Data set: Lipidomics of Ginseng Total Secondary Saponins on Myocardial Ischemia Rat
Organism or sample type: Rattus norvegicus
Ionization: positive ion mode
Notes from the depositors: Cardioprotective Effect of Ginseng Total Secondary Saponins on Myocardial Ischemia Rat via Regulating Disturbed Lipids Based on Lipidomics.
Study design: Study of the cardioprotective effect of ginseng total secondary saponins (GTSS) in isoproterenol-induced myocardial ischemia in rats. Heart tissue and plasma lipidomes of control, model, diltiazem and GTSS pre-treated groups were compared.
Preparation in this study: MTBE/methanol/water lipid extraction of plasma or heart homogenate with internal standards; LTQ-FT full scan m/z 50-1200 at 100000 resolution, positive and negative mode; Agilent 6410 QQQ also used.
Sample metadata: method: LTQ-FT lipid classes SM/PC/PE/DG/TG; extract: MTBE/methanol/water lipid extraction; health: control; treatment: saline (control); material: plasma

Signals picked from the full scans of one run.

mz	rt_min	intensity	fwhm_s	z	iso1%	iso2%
696.538	3.29	2.7e3	5	-	-	-
927.663	3.48	2.9e3	4	-	-	-
814.578	3.82	4.4e3	14	-	-	-
792.594	5.34	1.2e3	5	-	-	-
815.582	5.70	4.2e3	23	-	-	-
680.515	5.70	3.2e3	14	-	-	-
792.596	5.70	1.8e3	20	-	-	-
594.161	5.74	1.7e3	31	-	-	-
676.234	6.14	2.9e3	8	-	-	-
616.177	6.16	3.3e3	11	-	-	-
577.134	6.41	3.6e3	4	-	-	-
792.596	6.70	1.6e3	11	-	-	-
566.428	6.70	9.2e2	7	-	-	-
410.327	6.92	3.5e3	4	-	-	-
588.410	7.10	3.1e3	35	-	-	-
927.662	7.30	3.6e3	21	1	61	-
816.585	7.32	2.8e3	29	-	-	-
793.598	7.34	3.1e3	13	-	-	-
809.622	7.34	2.8e3	5	-	-	-
494.301	7.34	8.5e2	6	-	-	-
520.350	7.46	1.8e3	9	-	-	-
544.323	7.49	3.8e3	5	-	-	-
567.325	7.54	5.1e3	6	-	-	-
496.382	7.83	4.5e3	11	-	-	-
497.354	7.84	2.9e3	6	-	-	-
496.261	7.84	2.6e3	8	-	-	-
522.329	8.30	5.1e3	13	1	55	-
522.324	8.32	4.3e3	8	-	-	-
522.315	8.32	3.6e3	12	-	-	-
522.381	8.34	4.5e3	9	-	-	-
522.402	8.34	4.0e3	10	-	-	-
522.383	8.35	4.8e3	12	-	-	-
522.297	8.35	4.7e3	9	-	-	-
522.412	8.35	3.3e3	7	-	-	-
522.392	8.35	3.2e3	8	-	-	-
522.278	8.35	3.1e3	9	-	-	-
441.189	8.50	4.1e3	6	-	-	-
588.410	8.53	4.2e3	4	-	-	-
510.342	8.55	4.0e3	6	-	-	-
696.538	8.55	3.4e3	10	-	-	-
